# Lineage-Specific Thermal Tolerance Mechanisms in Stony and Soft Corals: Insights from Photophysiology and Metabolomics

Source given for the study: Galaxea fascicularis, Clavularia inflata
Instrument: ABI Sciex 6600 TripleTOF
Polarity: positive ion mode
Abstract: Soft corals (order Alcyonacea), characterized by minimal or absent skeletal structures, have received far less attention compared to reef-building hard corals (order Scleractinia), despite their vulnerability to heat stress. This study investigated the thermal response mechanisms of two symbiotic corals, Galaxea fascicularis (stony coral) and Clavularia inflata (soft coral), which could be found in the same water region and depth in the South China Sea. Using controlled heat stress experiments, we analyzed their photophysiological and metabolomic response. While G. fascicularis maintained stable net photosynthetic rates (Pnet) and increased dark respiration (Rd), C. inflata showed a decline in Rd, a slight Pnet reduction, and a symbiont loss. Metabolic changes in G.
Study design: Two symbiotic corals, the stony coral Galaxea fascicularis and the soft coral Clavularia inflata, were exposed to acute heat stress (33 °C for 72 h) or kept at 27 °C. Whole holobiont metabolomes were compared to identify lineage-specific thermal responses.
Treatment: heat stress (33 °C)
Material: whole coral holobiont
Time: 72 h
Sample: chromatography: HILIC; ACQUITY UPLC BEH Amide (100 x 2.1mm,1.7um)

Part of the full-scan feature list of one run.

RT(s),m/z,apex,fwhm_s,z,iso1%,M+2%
277,247.201,2.3e6,7,-,-,-
277,338.968,1.7e6,28,-,-,-
277,382.015,1.3e6,21,-,-,-
277,339.017,1.3e6,23,-,-,-
278,144.033,6.7e6,29,-,-,-
278,281.030,2.5e6,24,-,-,-
278,143.995,2.0e6,27,-,-,-
278,200.026,1.8e6,29,-,-,-
278,243.037,9.7e5,24,-,-,-
278,298.994,9.6e5,23,-,-,-
278,397.993,9.1e5,19,-,-,-
278,86.097,1.8e6,16,-,-,-
278,225.039,1.0e6,27,-,-,-
278,242.000,9.5e5,25,-,-,-
279,261.045,1.7e6,9,1,25,-
279,152.071,1.1e6,4,-,-,-
279,104.120,9.7e5,9,-,-,-
280,179.005,1.1e7,4,1,6,-
280,182.079,5.2e6,3,-,-,-
280,297.185,3.7e6,12,-,-,-
280,242.087,2.8e6,4,1,15,18
280,258.065,2.5e6,4,-,-,-
280,263.196,1.7e6,3,-,-,-
280,198.053,1.4e6,3,-,-,-
280,283.114,9.5e5,3,-,-,-
280,142.086,3.4e6,4,-,-,-
280,277.023,1.1e6,9,-,-,-
280,161.094,1.0e6,4,-,-,-
281,98.096,1.6e6,4,-,-,-
281,104.098,1.4e6,3,-,-,-
282,104.112,4.6e6,15,-,-,-
284,83.060,5.5e6,5,-,-,-
284,104.112,3.7e6,3,-,-,-
284,115.087,3.5e6,3,-,-,-
284,104.115,1.9e6,11,-,-,-
284,228.134,1.4e6,5,-,-,-
284,104.116,8.6e5,3,-,-,-
285,128.071,1.5e6,4,-,-,-
285,112.087,1.1e6,11,-,-,-
286,127.073,1.2e6,11,-,-,-
286,272.164,1.0e6,4,-,-,-
286,203.103,9.8e5,7,-,-,-
287,162.076,8.8e6,6,-,-,-
287,126.077,5.1e6,8,-,-,-
287,409.245,1.0e6,4,-,-,-
287,144.066,8.1e5,7,-,-,-
288,115.087,8.0e6,5,-,-,-
288,83.060,6.0e6,4,-,-,-
288,88.076,3.2e6,4,-,-,-
288,204.123,2.9e6,3,-,-,-
288,131.129,1.5e6,9,-,-,-
288,177.066,9.4e5,7,-,-,-
288,148.097,3.9e6,3,-,-,-
288,107.053,1.1e6,5,-,-,-
289,156.032,2.1e6,3,-,-,-
290,190.107,7.2e6,3,-,-,-
290,126.022,5.0e6,8,-,-,-
290,200.051,2.0e6,4,-,-,-
291,303.191,2.5e6,11,-,-,-
291,199.056,2.2e6,5,-,-,-
291,500.244,1.1e7,6,1,35,17
291,160.053,2.3e6,6,-,-,-
291,516.223,1.9e6,5,-,-,-
291,254.087,1.9e6,4,-,-,-
292,413.176,3.7e6,4,-,-,-
293,102.055,1.1e7,10,-,-,-
293,409.715,8.7e6,4,2,52,-
293,260.098,6.5e6,5,-,-,-
293,560.266,3.9e6,5,-,-,-
293,568.805,3.4e6,3,-,-,-
293,358.146,1.6e6,7,-,-,-
293,100.076,8.7e6,8,-,-,-
293,417.154,7.9e6,6,1,28,-
293,417.705,6.3e6,3,2,53,-
293,283.114,5.3e6,6,-,-,-
293,497.250,4.4e6,4,2,52,-
293,299.091,4.1e6,5,-,-,-
293,489.260,3.8e6,4,-,-,-
293,659.344,3.1e6,5,-,-,-
293,796.457,2.8e6,3,-,-,-
293,429.154,2.3e6,4,-,-,-
293,79.797,1.5e6,5,-,-,-
294,251.625,3.1e6,3,-,-,-
294,276.075,2.6e6,5,-,-,-
294,656.339,2.1e6,3,-,-,-
294,112.076,2.0e6,17,-,-,-
295,333.202,1.1e7,5,-,-,-
295,158.081,1.8e6,10,-,-,-
295,355.183,3.1e6,6,-,-,-
295,115.095,1.8e6,13,-,-,-
295,182.074,1.6e6,7,-,-,-
296,357.142,9.6e6,9,-,-,-
296,160.124,4.3e6,6,-,-,-
296,160.128,2.4e6,9,-,-,-
296,160.064,2.4e6,12,-,-,-
296,159.989,1.9e6,14,-,-,-
297,210.149,1.0e6,8,-,-,-
297,201.069,2.4e6,3,-,-,-
298,160.114,5.2e6,11,-,-,-
298,160.145,2.6e6,4,-,-,-
298,218.150,1.7e6,3,-,-,-
298,196.133,1.6e6,5,-,-,-
299,161.109,2.4e6,7,-,-,-
299,113.107,1.8e6,5,-,-,-
299,299.158,1.1e6,4,-,-,-
299,156.113,6.8e6,5,-,-,-
299,290.219,5.8e6,6,-,-,-
299,142.086,2.3e6,13,-,-,-
300,228.072,4.5e6,5,-,-,-
300,111.092,1.8e6,10,-,-,-
300,107.053,1.1e6,7,-,-,-
301,244.049,3.7e6,5,-,-,-
301,174.136,2.2e6,7,-,-,-
301,246.082,1.7e6,2,-,-,-
301,269.098,1.5e6,5,-,-,-
301,324.239,1.5e6,7,-,-,-
301,1073.611,1.4e6,3,-,-,-
301,212.128,9.7e5,8,-,-,-
301,73.076,9.6e5,5,-,-,-
301,128.071,8.8e6,9,-,-,-
301,172.097,6.8e6,3,-,-,-
301,147.078,3.2e6,8,-,-,-
301,86.096,1.0e6,8,-,-,-
302,318.116,1.3e7,3,1,12,-
302,132.102,1.9e6,12,-,-,-
302,306.166,1.9e6,7,-,-,-
302,168.063,1.6e6,6,-,-,-
302,250.053,1.2e6,8,-,-,-
302,200.093,1.1e6,9,-,-,-
302,186.077,1.1e6,7,-,-,-
302,97.991,8.8e5,11,-,-,-
303,277.089,1.1e7,4,-,-,-
303,85.028,9.9e6,3,-,-,-
303,325.131,5.8e6,9,-,-,-
303,145.049,2.1e6,3,-,-,-
303,144.982,2.0e6,73,-,-,-
303,205.120,1.5e6,3,-,-,-
303,263.061,1.2e6,3,-,-,-
303,159.124,1.2e6,5,-,-,-
303,151.098,8.6e5,5,-,-,-
303,152.082,8.5e5,9,-,-,-
303,146.075,4.6e6,6,-,-,-
303,361.160,2.5e6,5,-,-,-
303,192.079,2.3e6,3,-,-,-
303,402.260,1.2e6,3,-,-,-
303,160.126,9.5e5,6,-,-,-
304,197.165,1.2e7,4,-,-,-
304,244.167,4.5e6,4,-,-,-
304,437.158,2.9e6,3,-,-,-
304,273.144,1.3e6,3,-,-,-
304,116.090,1.1e6,7,-,-,-
304,137.082,1.0e6,9,-,-,-
305,118.086,7.6e6,10,-,-,-
305,126.077,6.2e6,7,-,-,-
305,274.103,4.4e6,7,-,-,-
305,504.153,1.5e6,3,-,-,-
305,185.082,1.1e6,11,-,-,-
305,199.098,1.1e6,4,-,-,-
305,146.096,9.9e5,5,-,-,-
305,326.135,9.3e5,7,-,-,-
305,139.098,8.8e5,6,-,-,-
305,127.087,8.3e5,7,-,-,-
305,130.086,7.3e6,5,-,-,-
305,180.077,7.0e6,4,-,-,-
305,83.060,6.7e6,10,-,-,-
305,298.137,1.2e6,3,-,-,-
305,213.113,1.2e6,6,-,-,-
305,178.109,1.1e6,8,-,-,-
305,100.112,1.0e6,5,-,-,-
305,110.060,9.7e5,3,-,-,-
305,103.087,8.5e5,7,-,-,-
306,276.155,3.9e6,7,-,-,-
306,84.081,1.9e6,4,-,-,-
306,285.144,1.6e6,9,-,-,-
306,114.066,1.4e6,6,-,-,-
306,114.055,1.1e6,7,-,-,-
306,159.066,9.7e5,8,-,-,-
307,90.055,2.3e6,4,-,-,-
307,146.093,1.4e6,7,-,-,-
307,196.096,1.3e6,3,-,-,-
307,100.087,1.2e6,5,-,-,-
307,81.045,1.2e6,3,-,-,-
307,115.050,1.1e6,6,-,-,-
307,141.066,1.1e6,3,-,-,-
307,144.066,1.0e6,7,-,-,-
307,336.165,9.6e5,7,-,-,-
307,153.077,9.1e5,7,-,-,-
307,142.097,8.9e5,3,-,-,-
307,301.139,8.1e6,3,1,15,-
307,204.105,5.6e6,3,-,-,-
307,99.055,4.7e6,18,-,-,-
307,258.145,2.4e6,3,-,-,-
307,391.204,2.2e6,5,-,-,-
307,297.185,2.1e6,3,-,-,-
307,130.050,1.8e6,12,-,-,-
307,136.087,1.8e6,11,-,-,-
307,206.139,1.7e6,3,-,-,-
307,214.144,1.3e6,5,-,-,-
307,147.067,8.1e5,7,-,-,-
308,199.071,1.6e6,3,-,-,-
